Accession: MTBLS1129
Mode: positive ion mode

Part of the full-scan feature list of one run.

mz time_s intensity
797.100 251 2.9e4
659.410 251 2.8e4
788.687 251 2.8e4
789.877 251 2.8e4
577.938 251 2.7e4
991.362 251 2.6e4
992.599 251 2.4e4
579.330 251 2.3e4
992.849 251 2.1e4
578.784 252 6.4e4
674.914 252 5.9e4
581.086 252 5.8e4
582.216 252 5.7e4
575.924 252 5.5e4
588.216 252 5.2e4
675.416 252 5.2e4
581.505 252 5.1e4
575.216 252 5.0e4
676.244 252 4.8e4
576.483 252 4.8e4
572.500 252 4.5e4
574.235 252 4.4e4
675.596 252 4.4e4
805.702 252 4.1e4
576.630 252 4.1e4
796.696 252 3.9e4
574.083 252 3.9e4
671.598 252 3.8e4
796.900 252 3.8e4
806.691 252 3.6e4
805.500 252 3.6e4
580.942 252 3.5e4
674.096 252 3.5e4
671.749 252 3.5e4
798.089 252 3.5e4
580.517 252 3.4e4
579.484 252 3.4e4
678.919 252 3.4e4
806.493 252 3.4e4
665.734 252 3.3e4
666.752 252 3.2e4
797.488 252 3.2e4
572.354 252 2.7e4
585.483 252 2.7e4
679.099 252 2.6e4
669.387 252 2.5e4
673.091 252 2.5e4
670.734 252 2.4e4
806.300 252 2.4e4
577.774 252 2.0e4
586.484 252 1.8e4
587.797 252 6.5e4
586.945 252 6.2e4
581.788 252 6.2e4
674.253 252 6.1e4
574.785 252 5.9e4
681.597 252 5.9e4
588.364 252 5.9e4
683.249 252 5.7e4
681.766 252 5.5e4
588.503 252 4.9e4
580.657 252 4.6e4
587.093 252 4.6e4
588.640 252 4.4e4
580.795 252 4.3e4
589.070 252 4.1e4
588.074 252 4.1e4
587.942 252 4.0e4
579.631 252 3.8e4
797.884 252 3.8e4
678.755 252 3.5e4
585.789 252 3.5e4
676.737 252 3.4e4
681.930 252 3.3e4
585.939 252 3.3e4
683.584 252 3.3e4
576.208 252 3.3e4
679.744 252 3.3e4
585.216 252 3.2e4
815.503 252 3.1e4
814.309 252 3.0e4
824.104 252 3.0e4
585.637 252 2.9e4
814.501 252 2.9e4
815.699 252 2.9e4
586.637 252 2.8e4
589.634 252 2.5e4
816.491 252 2.3e4
583.484 252 2.2e4
680.395 252 2.1e4
592.491 252 2.0e4
689.760 252 6.3e4
594.507 252 6.2e4
689.104 252 5.3e4
586.805 252 5.0e4
593.097 252 5.0e4
588.928 252 4.7e4
594.366 252 4.6e4
593.656 252 4.6e4
600.374 252 4.6e4
690.590 252 4.5e4
593.247 252 4.4e4
578.936 252 4.2e4
588.790 252 4.0e4
584.938 252 3.9e4
688.934 252 3.8e4
585.087 252 3.7e4
597.642 252 3.7e4
591.643 252 3.6e4
815.295 252 3.0e4
595.362 252 3.0e4
823.312 252 2.9e4
594.225 252 2.9e4
584.786 252 2.8e4
590.947 252 2.7e4
603.650 252 2.7e4
823.114 252 2.6e4
688.764 252 2.5e4
597.492 252 2.4e4
587.244 252 2.3e4
589.486 252 2.2e4
598.493 252 2.2e4
824.502 252 2.1e4
596.490 252 1.7e4
603.372 252 1.6e4
689.923 253 6.2e4
594.796 253 5.6e4
697.097 253 5.6e4
599.949 253 5.3e4
597.799 253 4.8e4
600.655 253 4.7e4
601.649 253 4.0e4
607.376 253 3.9e4
606.954 253 3.9e4
696.270 253 3.5e4
696.437 253 3.4e4
705.263 253 3.4e4
599.666 253 3.4e4
601.498 253 3.2e4
697.433 253 3.2e4
597.949 253 3.2e4
824.302 253 3.1e4
697.926 253 3.0e4
696.933 253 3.0e4
592.948 253 2.9e4
596.951 253 2.8e4
600.517 253 2.5e4
598.642 253 2.4e4
832.119 253 2.4e4
832.911 253 2.3e4
604.794 253 2.3e4
690.422 253 2.2e4
841.917 253 2.2e4
700.935 253 2.2e4
693.766 253 2.2e4
687.752 253 2.1e4
604.495 253 1.9e4
697.613 253 1.7e4
600.232 253 5.9e4
600.941 253 5.9e4
607.088 253 5.8e4
606.667 253 5.7e4
606.521 253 5.6e4
605.811 253 4.8e4
613.376 253 4.8e4
613.662 253 4.5e4
606.808 253 4.1e4
605.956 253 3.9e4
711.941 253 3.7e4
607.802 253 3.7e4
606.237 253 3.7e4
704.435 253 3.6e4
605.669 253 3.5e4
703.615 253 3.4e4
612.524 253 3.3e4
607.370 253 3.3e4
703.776 253 3.3e4
613.235 253 3.2e4
704.268 253 2.9e4
613.106 253 2.9e4
711.119 253 2.9e4
606.106 253 2.6e4
712.599 253 2.5e4
604.648 253 2.5e4
612.258 253 2.4e4
595.074 253 2.4e4
610.372 253 2.3e4
611.813 253 2.3e4
610.230 253 2.2e4
841.716 253 2.2e4
609.955 253 2.0e4
840.924 253 2.0e4
710.950 253 2.0e4
849.731 253 2.0e4
718.293 253 1.9e4
696.113 253 1.9e4
614.504 253 1.8e4
604.953 253 1.7e4
708.763 253 1.6e4
603.102 253 1.6e4
708.271 253 1.5e4
612.667 253 6.5e4
612.961 253 5.6e4
619.664 253 4.7e4
613.519 253 4.7e4
611.958 253 4.3e4
719.280 253 3.7e4
612.110 253 3.7e4
711.771 253 3.6e4
607.229 253 3.6e4
607.650 253 2.9e4
618.393 253 2.8e4
615.960 253 2.7e4
726.451 253 2.6e4
619.523 253 2.5e4
619.381 253 2.5e4
613.945 253 2.2e4
614.228 253 2.2e4
849.530 253 1.8e4
610.956 253 1.8e4
622.658 253 1.8e4
622.113 253 1.7e4
719.935 253 1.6e4
623.656 253 1.4e4
851.709 253 1.3e4
618.962 254 5.5e4
619.110 254 4.8e4
619.809 254 4.7e4
606.377 254 4.7e4
625.968 254 4.3e4
625.390 254 3.9e4
618.817 254 3.8e4
625.529 254 3.1e4
624.683 254 2.8e4
624.822 254 2.8e4
625.113 254 2.7e4
632.385 254 2.6e4
618.261 254 2.5e4
614.087 254 2.5e4
626.657 254 2.5e4
624.965 254 2.4e4
719.443 254 2.3e4
624.543 254 2.1e4
620.379 254 2.0e4
727.281 254 2.0e4
720.105 254 1.9e4
725.628 254 1.9e4
733.954 254 1.7e4
725.787 254 1.7e4
623.359 254 1.7e4
620.094 254 1.7e4
859.322 254 1.7e4
618.671 254 1.7e4
867.342 254 1.6e4
858.332 254 1.5e4
868.332 254 1.4e4
627.815 254 1.4e4
868.530 254 1.4e4
868.129 254 1.3e4
635.661 254 1.2e4
545.202 254 1.1e4
556.341 254 1.1e4
625.956 254 3.8e4
626.101 254 3.6e4
625.241 254 3.4e4
637.973 254 3.3e4
632.239 254 3.1e4
631.537 254 3.0e4
625.814 254 2.9e4
630.973 254 2.9e4
637.826 254 2.8e4
631.969 254 2.4e4
631.119 254 2.4e4
626.243 254 2.3e4
632.538 254 2.2e4
626.807 254 2.0e4
733.788 254 2.0e4
638.536 254 1.9e4
637.685 254 1.6e4
634.822 254 1.6e4
733.130 254 1.4e4
634.969 254 1.3e4
740.463 254 1.3e4
635.515 254 1.3e4
877.137 254 1.3e4
555.721 254 1.3e4
725.955 254 1.2e4
740.640 254 1.1e4
631.684 254 3.6e4
631.818 254 3.1e4
638.676 254 2.6e4
638.821 254 2.4e4
632.248 254 2.4e4
644.826 254 2.2e4
631.388 254 2.0e4
637.124 254 1.9e4
637.272 254 1.9e4
644.400 254 1.7e4
644.261 254 1.7e4
741.296 254 1.6e4
741.126 254 1.4e4
638.967 254 1.4e4
560.478 254 1.3e4
637.403 254 1.3e4
639.237 254 1.2e4
565.980 254 1.1e4
643.833 254 9.7e3
644.121 254 2.2e4
644.975 254 1.9e4
650.546 254 1.6e4
643.975 254 1.5e4
650.687 254 1.4e4
649.986 254 1.4e4
572.229 254 1.3e4
576.987 254 1.2e4
645.112 254 1.1e4
644.545 254 1.1e4
649.839 254 1.1e4
638.254 254 1.0e4
748.794 254 9.2e3
763.304 254 8.8e3
656.697 255 1.4e4
657.402 255 1.3e4
656.835 255 1.3e4
656.987 255 1.2e4
582.484 255 1.0e4
571.483 255 1.0e4
577.604 255 1.0e4
583.244 255 8.4e3
663.842 255 7.6e3
113.963 255 1.0e4
662.989 255 9.7e3
577.737 255 8.5e3
593.374 255 7.7e3
623.882 255 5.9e3
851.788 256 2.4e4
851.953 256 1.7e4
231.907 256 5.1e3
929.037 256 2.8e4
929.403 256 1.6e4
786.494 256 9.5e3
929.218 256 2.8e4
481.141 256 2.0e4
247.244 256 1.5e4
187.126 257 5.1e4
479.142 257 1.9e4
855.036 257 4.6e3
202.215 258 6.9e3
279.092 259 7.2e3
261.110 259 2.7e4
262.236 261 1.2e4
199.182 261 1.1e4
412.282 263 8.9e3
430.293 263 6.6e3
160.986 264 5.3e3
929.131 264 4.6e3
758.571 264 4.5e3
262.110 264 9.5e3
246.151 265 5.0e3
760.581 269 7.3e3
239.966 269 5.9e3
657.233 269 5.0e3
298.045 271 2.8e4
101.950 271 7.7e3
188.918 271 7.7e3
280.097 271 6.2e3
151.035 271 5.5e3
557.220 274 1.3e4
287.173 276 5.7e3
185.113 277 4.6e3
316.248 277 6.2e3
367.135 277 5.8e3
279.092 280 1.0e4
232.927 282 6.2e3
271.188 282 8.8e3
112.978 283 1.1e4
225.198 283 3.6e4
128.951 283 1.1e4
292.150 284 1.7e4
292.153 284 1.6e4
130.967 285 2.2e4
156.041 286 7.9e3
143.996 286 2.2e4
165.046 286 5.5e3
236.999 286 4.6e3
359.290 287 5.0e3
208.943 287 5.5e3
160.987 287 6.4e3
529.385 288 1.9e4
425.155 289 5.4e3
355.263 290 3.6e4
353.157 290 1.2e4
373.273 290 1.2e4
244.638 290 5.3e3
272.936 291 6.5e3
309.132 292 3.1e4
239.966 293 6.6e3
299.183 294 2.6e4
414.299 294 1.1e4
272.933 295 6.8e3
